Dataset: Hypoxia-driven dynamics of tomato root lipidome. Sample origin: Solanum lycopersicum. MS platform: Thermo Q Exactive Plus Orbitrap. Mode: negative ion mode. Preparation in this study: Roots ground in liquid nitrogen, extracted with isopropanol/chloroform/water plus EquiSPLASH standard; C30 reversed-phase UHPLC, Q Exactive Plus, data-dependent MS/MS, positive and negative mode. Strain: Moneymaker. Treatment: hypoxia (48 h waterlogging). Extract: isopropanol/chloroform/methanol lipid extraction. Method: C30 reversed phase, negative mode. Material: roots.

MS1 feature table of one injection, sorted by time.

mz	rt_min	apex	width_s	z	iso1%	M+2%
134.0460	0.09	5.4e5	6	-	-	-
113.9875	0.09	5.0e5	6	-	-	-
122.0234	0.09	5.0e5	6	-	-	-
112.9977	0.09	4.8e5	6	-	-	-
171.0654	0.09	4.6e5	6	-	-	-
205.8391	0.09	4.2e5	6	-	-	-
215.1284	0.09	4.1e5	8	-	-	-
199.0969	0.09	4.0e5	6	-	-	-
207.8362	0.09	3.8e5	6	-	-	-
186.1128	0.09	3.1e5	6	-	-	-
201.0762	0.09	3.0e5	6	-	-	-
157.0496	0.09	2.9e5	6	-	-	-
213.1127	0.09	2.8e5	6	-	-	-
143.0338	0.09	2.6e5	6	-	-	-
129.0181	0.09	2.5e5	6	-	-	-
261.1343	0.09	2.5e5	6	-	-	-
138.0185	0.09	2.3e5	6	-	-	-
207.0505	0.09	2.2e5	6	-	-	-
193.0345	0.09	2.2e5	6	-	-	-
119.0336	0.09	2.0e5	6	-	-	-
116.0340	0.09	1.7e5	6	-	-	-
223.0455	0.09	1.6e5	6	-	-	-
165.0183	0.09	1.6e5	6	-	-	-
105.0179	0.09	1.5e5	6	-	-	-
293.1761	0.09	1.5e5	6	-	-	-
233.1027	0.09	1.4e5	6	-	-	-
172.0970	0.09	1.3e5	6	-	-	-
247.1187	0.09	1.3e5	6	-	-	-
279.0722	0.09	1.3e5	6	-	-	-
126.0184	0.09	1.3e5	6	-	-	-
144.0655	0.09	1.2e5	6	-	-	-
271.2280	0.09	1.2e5	6	-	-	-
158.0813	0.09	1.2e5	6	-	-	-
219.0142	0.09	1.1e5	6	-	-	-
215.0094	0.09	1.1e5	6	-	-	-
102.0182	0.09	1.0e5	7	-	-	-
183.0655	0.09	9.5e4	6	-	-	-
161.0446	0.09	9.3e4	6	-	-	-
215.0920	0.09	9.1e4	8	-	-	-
113.0594	0.09	9.0e4	6	-	-	-
269.2125	0.09	8.3e4	6	-	-	-
147.0652	0.09	7.7e4	6	-	-	-
139.0025	0.09	7.5e4	6	-	-	-
152.0342	0.09	7.4e4	6	-	-	-
128.9273	0.09	7.1e4	8	-	-	-
151.0390	0.09	7.1e4	6	-	-	-
130.0497	0.09	7.1e4	6	-	-	-
124.0391	0.09	6.7e4	6	-	-	-
169.0497	0.09	6.6e4	8	-	-	-
197.0813	0.09	6.4e4	8	-	-	-
114.9327	0.16	2.3e5	42	-	-	-
101.9400	0.16	2.0e5	6	-	-	-
258.9007	0.16	1.1e5	45	-	-	-
257.9085	0.17	4.3e5	45	-	-	-
199.8504	0.17	1.5e5	45	-	-	-
213.9102	0.17	6.6e4	45	-	-	-
113.0230	0.18	8.9e4	5	-	-	-
200.8582	0.18	8.3e4	45	-	-	-
100.9245	0.18	3.1e5	13	-	-	-
117.9177	0.18	2.3e5	4	-	-	-
136.8904	0.18	1.0e5	40	-	-	-
176.9124	0.18	8.6e4	28	-	-	-
117.9237	0.18	6.5e4	41	-	-	-
190.9206	0.19	2.1e5	47	-	-	-
146.9265	0.19	1.0e5	47	-	-	-
117.9177	0.25	2.0e5	3	1	3	-
101.9400	0.26	1.9e5	2	-	-	-
113.0231	0.29	7.4e4	4	-	-	-
113.9249	0.35	3.2e5	24	-	-	-
101.9400	0.37	1.8e5	12	-	-	-
134.9206	0.38	6.3e4	42	-	-	-
131.9144	0.41	2.6e5	2	-	-	-
142.9281	0.42	3.7e5	5	-	-	-
117.9177	0.42	1.8e5	6	-	-	-
113.0229	0.44	6.9e4	3	-	-	-
117.9177	0.50	1.7e5	3	-	-	-
265.1479	0.51	6.1e4	2	-	-	-
101.9400	0.51	1.9e5	14	-	-	-
117.9177	0.55	2.0e5	3	-	-	-
117.9350	0.56	2.1e5	10	-	-	-
145.0495	0.57	1.6e5	12	-	-	-
100.9245	0.58	2.6e5	8	-	-	-
171.9460	0.59	8.7e4	49	-	-	-
113.0228	0.59	7.5e4	3	-	-	-
117.9177	0.62	1.9e5	4	-	-	-
303.8985	0.62	1.7e5	45	-	-	-
146.9374	0.62	1.0e5	18	-	-	-
146.9222	0.63	8.0e4	4	-	-	-
145.0494	0.69	1.5e5	9	-	-	-
146.9374	0.71	7.9e4	3	-	-	-
117.9349	0.73	2.2e5	10	-	-	-
100.9245	0.76	2.6e5	6	-	-	-
146.9374	0.76	9.6e4	3	-	-	-
117.9177	0.78	1.9e5	3	-	-	-
100.9245	0.79	2.8e5	7	-	-	-
101.9400	0.79	1.7e5	5	-	-	-
146.9374	0.80	9.8e4	2	-	-	-
146.9222	0.80	8.1e4	8	-	-	-
131.9144	0.81	2.7e5	26	-	-	-
163.8963	0.82	4.5e5	6	-	-	-
